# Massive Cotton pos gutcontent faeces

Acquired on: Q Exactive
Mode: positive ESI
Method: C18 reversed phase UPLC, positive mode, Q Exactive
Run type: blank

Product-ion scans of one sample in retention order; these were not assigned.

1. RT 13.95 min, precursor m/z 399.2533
```text
125.021 691
143.013 111
149.045 154
167.055 283
199.076 96
227.108 92
241.123 76
255.139 78
283.170 94
297.185 115
311.201 331
358.262 79
381.243 167
399.254 1000
```

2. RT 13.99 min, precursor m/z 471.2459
```text
166.946 150
176.930 59
194.941 1000
205.969 192
212.951 364
217.957 566
219.985 174
227.938 101
234.000 154
235.966 59
248.016 78
258.983 61
415.197 105
433.205 84
```

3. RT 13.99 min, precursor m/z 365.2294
```text
55.019 26
57.071 51
71.086 46
179.001 36
191.110 35
200.115 30
216.976 101
240.999 29
324.201 89
347.255 41
365.229 1000
```

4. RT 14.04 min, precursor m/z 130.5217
```text
53.062 97
53.926 127
67.935 135
67.991 97
72.081 147
76.002 373
85.007 1000
87.004 208
88.010 150
93.058 186
97.016 98
108.023 712
126.972 737
```

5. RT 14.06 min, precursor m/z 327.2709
```text
69.070 42
77.006 949
81.070 46
83.086 49
95.016 1000
97.102 38
118.032 137
147.084 39
152.062 37
153.070 72
233.036 137
251.046 59
309.261 110
327.271 914
```

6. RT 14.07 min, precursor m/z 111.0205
```text
53.073 38
77.999 55
78.999 298
84.893 41
88.005 1000
93.002 44
97.010 84
98.020 39
105.009 37
108.049 39
```

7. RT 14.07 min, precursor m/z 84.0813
```text
56.050 1000
78.872 98
```

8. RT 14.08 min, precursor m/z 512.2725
```text
166.946 131
176.930 62
194.941 1000
205.969 39
212.951 333
217.957 957
219.985 48
234.001 42
235.967 175
248.016 31
258.983 134
415.196 44
433.205 21
```

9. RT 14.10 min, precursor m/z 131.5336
```text
69.995 22
78.906 25
79.000 324
85.120 21
85.945 23
88.005 1000
97.010 134
111.021 33
115.964 161
116.972 29
```

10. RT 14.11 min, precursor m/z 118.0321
```text
77.006 561
95.016 1000
112.967 31
118.032 216
```

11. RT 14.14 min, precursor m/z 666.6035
```text
121.014 54
137.008 176
153.003 418
155.019 232
162.040 23
171.014 1000
178.035 33
194.030 60
389.290 38
391.306 309
407.301 28
414.322 26
625.583 24
643.588 287
```

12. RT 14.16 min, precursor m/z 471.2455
```text
166.946 143
194.941 1000
205.969 205
212.951 439
217.956 533
218.132 101
218.143 89
219.985 193
227.939 80
234.000 148
235.967 88
248.016 112
252.928 59
258.984 86
```

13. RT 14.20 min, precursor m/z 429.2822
```text
57.049 32
91.865 34
165.091 177
206.061 36
215.754 40
240.122 37
281.174 50
317.061 45
383.227 97
387.182 39
429.282 1000
```

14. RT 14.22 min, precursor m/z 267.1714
```text
57.071 28
97.102 24
98.985 364
116.968 29
155.047 50
185.128 281
194.134 1000
202.896 38
203.139 893
206.143 46
212.144 116
220.906 55
226.155 108
```

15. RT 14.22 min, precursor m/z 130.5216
```text
67.935 172
76.002 181
85.007 1000
85.040 106
85.946 101
86.864 92
108.023 508
126.972 456
```

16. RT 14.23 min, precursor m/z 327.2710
```text
69.071 42
77.006 856
81.070 35
83.086 34
95.016 1000
95.086 36
97.102 39
109.032 22
118.032 114
147.084 28
249.258 22
281.229 23
309.261 83
327.271 905
```

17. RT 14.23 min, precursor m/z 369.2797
```text
57.070 357
57.964 214
82.094 203
95.016 283
204.956 205
217.270 558
319.163 224
340.270 326
340.772 373
349.277 855
349.778 1000
350.275 279
360.785 477
361.286 550
```

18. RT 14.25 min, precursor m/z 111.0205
```text
69.994 20
77.999 32
79.000 363
87.004 25
88.005 1000
97.010 96
104.101 22
```

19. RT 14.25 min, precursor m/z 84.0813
```text
53.003 124
56.050 1000
61.089 68
84.081 122
```

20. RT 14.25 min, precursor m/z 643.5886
```text
57.987 43
76.101 41
121.014 44
137.008 229
153.003 471
155.019 198
171.014 1000
194.030 86
323.786 42
386.224 44
391.305 444
422.423 60
526.686 43
643.588 401
```

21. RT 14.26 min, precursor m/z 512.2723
```text
166.946 102
176.930 63
194.941 1000
205.969 48
212.951 254
217.957 840
219.985 45
234.000 33
235.967 133
248.017 32
258.983 126
276.048 23
415.197 50
433.206 27
```

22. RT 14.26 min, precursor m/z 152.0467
```text
69.994 36
79.000 240
79.018 45
88.005 1000
91.009 30
97.010 124
100.014 82
111.021 599
115.964 129
116.972 20
133.975 88
138.980 86
```

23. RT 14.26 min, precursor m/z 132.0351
```text
79.000 176
79.997 121
88.005 1000
89.003 645
97.010 94
98.008 90
100.014 56
109.032 50
111.020 63
112.018 65
115.964 182
116.972 57
117.960 88
```

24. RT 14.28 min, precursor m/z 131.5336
```text
79.000 322
79.018 42
88.005 1000
97.010 88
104.075 23
111.021 43
114.043 24
115.964 151
116.972 23
```

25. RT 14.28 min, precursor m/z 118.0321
```text
77.006 523
95.016 1000
113.027 21
118.032 208
```

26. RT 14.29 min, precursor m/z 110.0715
```text
68.994 38
72.938 41
77.999 1000
87.005 907
90.009 21
110.072 57
```

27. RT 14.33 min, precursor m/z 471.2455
```text
166.946 221
176.930 65
194.941 1000
205.969 163
212.951 351
216.975 181
217.957 582
219.985 221
227.939 91
234.001 69
248.016 95
275.110 171
299.259 64
415.197 83
```

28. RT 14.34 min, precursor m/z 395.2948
```text
61.089 23
82.111 18
93.071 26
113.866 18
225.153 26
236.010 22
282.997 20
333.784 33
342.288 27
351.294 110
351.793 102
352.295 25
363.301 53
395.296 1000
```

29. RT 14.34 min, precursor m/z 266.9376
```text
57.071 30
116.968 29
134.979 21
185.128 280
194.134 1000
202.895 56
203.139 974
212.144 112
220.906 70
226.155 97
```

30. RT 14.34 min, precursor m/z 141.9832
```text
59.931 100
100.957 78
118.968 1000
128.964 21
141.983 180
```

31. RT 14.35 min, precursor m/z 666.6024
```text
121.014 59
137.008 184
153.003 419
155.019 214
171.014 1000
178.035 32
194.030 70
389.291 39
391.306 324
414.322 38
625.576 39
643.588 294
```

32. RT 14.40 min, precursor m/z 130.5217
```text
54.070 88
67.936 72
72.082 75
76.002 250
77.999 149
85.007 1000
87.005 180
93.058 165
97.016 92
108.023 600
126.972 539
128.951 114
```

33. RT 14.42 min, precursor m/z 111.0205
```text
77.999 29
79.000 341
88.005 1000
97.010 73
```

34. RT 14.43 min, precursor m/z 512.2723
```text
166.946 101
176.930 68
184.957 21
194.941 956
205.969 40
212.951 277
217.957 1000
219.985 50
234.001 46
235.967 171
248.016 23
258.984 107
261.893 20
415.196 47
```

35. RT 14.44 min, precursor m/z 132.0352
```text
79.000 244
79.997 160
88.005 1000
89.002 679
97.010 138
98.008 76
100.014 64
109.032 38
111.021 88
112.018 50
115.964 163
116.972 46
117.960 85
129.839 25
```

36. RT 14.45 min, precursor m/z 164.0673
```text
82.014 444
100.025 1000
118.035 256
123.040 202
140.972 22
141.051 89
146.063 102
```

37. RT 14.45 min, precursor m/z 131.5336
```text
69.995 25
79.000 444
84.955 28
88.005 1000
97.010 113
111.021 72
115.964 163
```

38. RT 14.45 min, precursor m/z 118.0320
```text
77.006 496
95.016 1000
112.967 21
113.027 25
118.032 199
```

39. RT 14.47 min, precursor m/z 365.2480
```text
57.071 38
57.993 20
65.988 22
77.006 25
95.017 22
175.136 22
185.880 24
187.071 22
332.774 24
365.249 1000
```

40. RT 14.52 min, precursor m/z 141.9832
```text
59.931 108
100.957 59
118.968 1000
141.983 158
```

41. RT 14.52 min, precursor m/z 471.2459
```text
112.051 67
166.945 144
194.941 1000
205.969 123
212.951 293
216.241 78
216.254 183
217.957 513
219.985 85
222.027 73
258.983 73
261.045 71
317.180 62
415.196 106
```

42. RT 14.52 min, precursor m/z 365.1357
```text
57.071 31
69.070 25
77.006 25
95.016 30
122.128 16
177.985 17
187.922 16
221.055 17
312.897 22
330.290 18
347.258 35
347.913 20
350.915 24
365.136 1000
```

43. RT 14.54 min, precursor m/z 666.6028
```text
121.014 37
137.009 185
153.003 413
155.019 210
171.014 1000
178.035 24
194.030 80
389.290 36
391.306 288
407.301 28
414.322 31
625.578 27
643.587 281
```

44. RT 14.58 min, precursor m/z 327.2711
```text
69.071 34
77.006 917
81.070 38
83.086 35
95.016 954
95.086 36
97.102 43
109.032 26
111.117 27
118.032 119
147.083 32
173.099 24
309.261 112
327.271 1000
```

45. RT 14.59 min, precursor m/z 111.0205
```text
53.032 29
69.994 37
79.000 338
84.897 29
87.005 36
88.005 1000
97.010 95
101.850 28
```

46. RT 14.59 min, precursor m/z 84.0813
```text
53.003 118
54.023 87
56.050 1000
84.081 121
```

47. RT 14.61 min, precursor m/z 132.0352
```text
79.000 203
79.997 137
88.005 1000
89.002 691
91.009 35
97.010 103
98.008 83
100.014 50
109.032 55
111.020 65
112.018 33
115.964 174
116.972 45
117.960 70
```

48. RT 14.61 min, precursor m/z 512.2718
```text
166.946 102
168.925 25
176.930 68
184.956 24
194.941 1000
205.969 35
212.951 260
215.966 24
217.957 930
219.985 41
234.000 43
235.967 149
258.983 90
415.195 34
```

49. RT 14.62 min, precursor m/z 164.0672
```text
82.014 462
100.025 1000
113.964 25
118.035 260
123.040 208
140.972 25
141.051 93
146.063 135
```

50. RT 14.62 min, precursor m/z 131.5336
```text
79.000 286
88.005 1000
97.010 138
97.055 22
100.014 37
111.021 55
115.964 157
116.972 31
```

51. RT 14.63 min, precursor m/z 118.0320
```text
77.006 540
95.016 1000
113.027 21
118.032 185
```

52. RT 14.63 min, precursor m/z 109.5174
```text
79.000 219
79.997 153
80.000 29
88.005 1000
89.002 651
91.006 44
97.010 122
98.008 48
```

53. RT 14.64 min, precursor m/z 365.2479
```text
86.049 23
95.016 34
97.054 23
98.014 20
195.100 25
207.238 21
257.208 21
347.257 75
365.248 1000
```

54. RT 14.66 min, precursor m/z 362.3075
```text
77.006 285
95.016 333
165.967 61
194.782 53
197.136 51
309.261 89
321.240 95
327.271 1000
351.293 62
```

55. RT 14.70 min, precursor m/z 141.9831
```text
51.072 21
59.931 87
65.995 21
100.957 125
118.968 1000
127.847 24
128.963 24
141.983 171
```

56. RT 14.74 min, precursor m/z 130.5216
```text
67.935 199
72.081 345
76.002 294
77.999 224
85.007 1000
87.005 289
93.058 264
97.015 202
107.093 116
108.023 936
126.972 667
127.973 117
```

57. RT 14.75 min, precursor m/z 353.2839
```text
77.006 66
95.016 89
153.055 31
181.050 56
209.117 717
233.918 33
237.112 1000
255.122 118
293.175 172
297.169 76
306.905 32
311.184 51
335.220 59
353.286 41
```

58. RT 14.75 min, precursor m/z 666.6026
```text
121.014 45
137.008 212
153.003 429
155.019 236
171.014 1000
178.035 31
194.030 66
389.290 40
391.305 327
414.322 38
643.587 298
```

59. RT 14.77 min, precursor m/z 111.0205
```text
79.000 407
83.865 25
88.005 1000
97.010 103
```

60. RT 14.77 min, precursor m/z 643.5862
```text
121.013 45
137.008 234
153.003 480
155.019 264
171.014 1000
194.030 74
296.114 38
362.714 40
389.290 49
391.306 300
559.293 43
581.493 44
622.123 46
643.588 440
```

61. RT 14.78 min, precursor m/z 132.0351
```text
78.999 210
79.997 130
88.005 1000
89.002 650
91.009 39
97.010 149
98.008 109
100.014 43
109.032 76
111.021 87
112.018 84
115.964 184
116.972 33
117.960 105
```

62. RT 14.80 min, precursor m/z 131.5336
```text
67.065 24
79.000 310
88.005 1000
91.009 30
97.010 93
100.014 22
102.906 22
109.032 41
111.020 95
115.964 168
116.972 27
```

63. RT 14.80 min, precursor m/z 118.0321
```text
77.006 553
95.016 1000
118.032 211
```

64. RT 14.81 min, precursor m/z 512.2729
```text
166.945 108
176.930 54
194.941 920
205.969 45
212.951 297
217.957 1000
219.985 39
227.938 42
234.001 45
235.968 199
242.053 29
258.983 81
282.118 34
415.198 42
```

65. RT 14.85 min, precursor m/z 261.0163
```text
168.979 40
178.963 37
196.938 27
196.974 1000
206.970 54
214.985 293
219.952 22
219.990 986
238.001 272
261.016 111
```

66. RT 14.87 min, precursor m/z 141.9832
```text
59.931 107
73.931 21
77.942 24
100.957 93
118.968 1000
127.019 35
141.983 157
```

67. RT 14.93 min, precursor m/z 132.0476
```text
79.000 220
79.997 177
88.005 762
89.002 1000
91.009 31
97.010 120
98.008 86
100.015 39
109.032 51
111.020 36
112.018 93
115.964 119
117.960 103
123.108 26
```

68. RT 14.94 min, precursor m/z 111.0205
```text
58.009 33
79.000 365
80.001 37
86.051 34
88.005 1000
97.010 84
```

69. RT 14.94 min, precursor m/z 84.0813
```text
51.914 100
56.050 1000
64.070 105
84.081 156
```

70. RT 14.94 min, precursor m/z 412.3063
```text
137.009 151
153.004 323
155.019 198
169.035 125
171.014 661
193.071 144
207.087 232
221.102 89
341.271 231
341.773 121
350.276 291
350.777 228
371.278 237
389.290 1000
```

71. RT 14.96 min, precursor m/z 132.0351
```text
79.000 206
79.997 144
88.005 1000
89.003 654
97.010 97
98.008 91
100.014 38
109.032 68
111.020 89
112.018 99
115.964 146
116.972 48
117.960 106
118.968 31
```

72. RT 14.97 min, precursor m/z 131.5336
```text
69.994 24
79.000 272
88.005 1000
97.010 84
100.015 25
109.032 28
111.020 52
115.964 191
116.972 32
```

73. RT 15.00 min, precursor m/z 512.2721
```text
166.945 106
176.930 62
184.237 30
194.941 1000
198.238 30
212.951 246
217.956 911
219.985 49
220.175 46
220.186 31
235.967 153
258.983 110
415.195 37
489.250 37
```

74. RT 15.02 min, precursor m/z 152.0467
```text
69.994 37
79.000 215
88.005 1000
91.009 37
97.010 128
100.014 85
111.021 643
115.964 130
116.972 25
133.975 82
138.980 91
```

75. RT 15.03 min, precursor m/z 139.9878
```text
57.935 101
74.097 33
98.962 91
116.972 1000
139.988 171
```

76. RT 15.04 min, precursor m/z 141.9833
```text
59.931 128
64.969 24
100.957 111
118.968 1000
127.019 27
141.983 215
```

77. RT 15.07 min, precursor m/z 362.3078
```text
61.092 41
77.006 252
95.016 371
118.930 47
161.953 56
198.023 44
231.767 42
321.240 167
327.271 1000
```

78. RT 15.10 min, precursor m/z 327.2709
```text
69.071 36
77.006 1000
81.070 35
83.086 41
95.016 840
95.086 38
97.102 43
109.032 29
109.101 22
118.032 102
147.084 27
173.099 22
309.261 92
327.271 830
```

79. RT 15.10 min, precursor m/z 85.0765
```text
58.066 87
61.980 27
68.050 168
74.100 29
85.077 1000
```

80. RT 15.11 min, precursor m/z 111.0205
```text
65.095 33
78.999 279
88.005 1000
97.010 96
106.977 32
```

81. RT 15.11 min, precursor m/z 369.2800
```text
77.006 243
95.016 266
136.043 114
189.015 239
329.172 1000
340.272 202
340.774 232
349.276 590
349.779 699
349.800 161
350.276 173
351.681 109
360.785 276
361.283 123
```

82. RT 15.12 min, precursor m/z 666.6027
```text
121.014 57
137.009 193
153.003 417
155.019 216
171.014 1000
178.035 39
194.030 79
389.290 32
391.306 311
407.300 25
414.320 33
625.576 26
643.587 288
```

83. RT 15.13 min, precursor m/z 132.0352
```text
55.892 22
79.000 253
79.997 136
88.005 1000
89.003 735
97.010 95
98.008 65
100.014 54
109.032 85
111.020 68
112.018 83
115.964 190
116.972 46
117.960 77
```

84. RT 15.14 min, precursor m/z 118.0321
```text
77.006 694
95.016 1000
113.027 27
118.032 194
```

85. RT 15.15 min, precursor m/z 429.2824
```text
110.084 24
165.091 65
169.034 41
182.137 23
267.998 23
311.371 22
365.160 23
371.184 33
388.177 31
425.887 22
429.282 1000
```

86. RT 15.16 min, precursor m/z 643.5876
```text
121.014 42
137.009 187
153.003 439
155.019 209
171.014 1000
178.035 59
194.030 59
204.049 24
251.727 25
379.287 27
389.289 37
391.306 314
643.588 320
```

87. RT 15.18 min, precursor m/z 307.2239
```text
57.070 46
78.870 30
146.067 29
149.023 117
169.084 55
218.222 71
223.194 31
255.922 30
304.372 32
307.225 1000
```

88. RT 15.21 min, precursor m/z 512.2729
```text
166.946 96
176.930 47
194.941 1000
212.951 262
215.966 127
217.957 963
219.985 49
227.938 48
234.000 47
235.967 117
248.017 41
257.785 36
258.983 140
415.196 37
```

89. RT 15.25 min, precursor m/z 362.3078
```text
77.006 247
95.016 331
118.032 48
173.180 47
321.182 233
321.239 141
327.271 1000
```

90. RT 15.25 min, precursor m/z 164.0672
```text
82.014 444
100.025 1000
107.900 24
113.964 25
118.035 261
123.041 210
132.919 22
141.051 102
146.063 246
```

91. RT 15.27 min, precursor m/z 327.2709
```text
69.071 22
77.006 1000
81.071 38
83.086 41
95.016 800
95.086 28
97.102 33
109.032 24
111.117 21
118.032 102
147.084 40
249.258 30
309.260 127
327.271 977
```
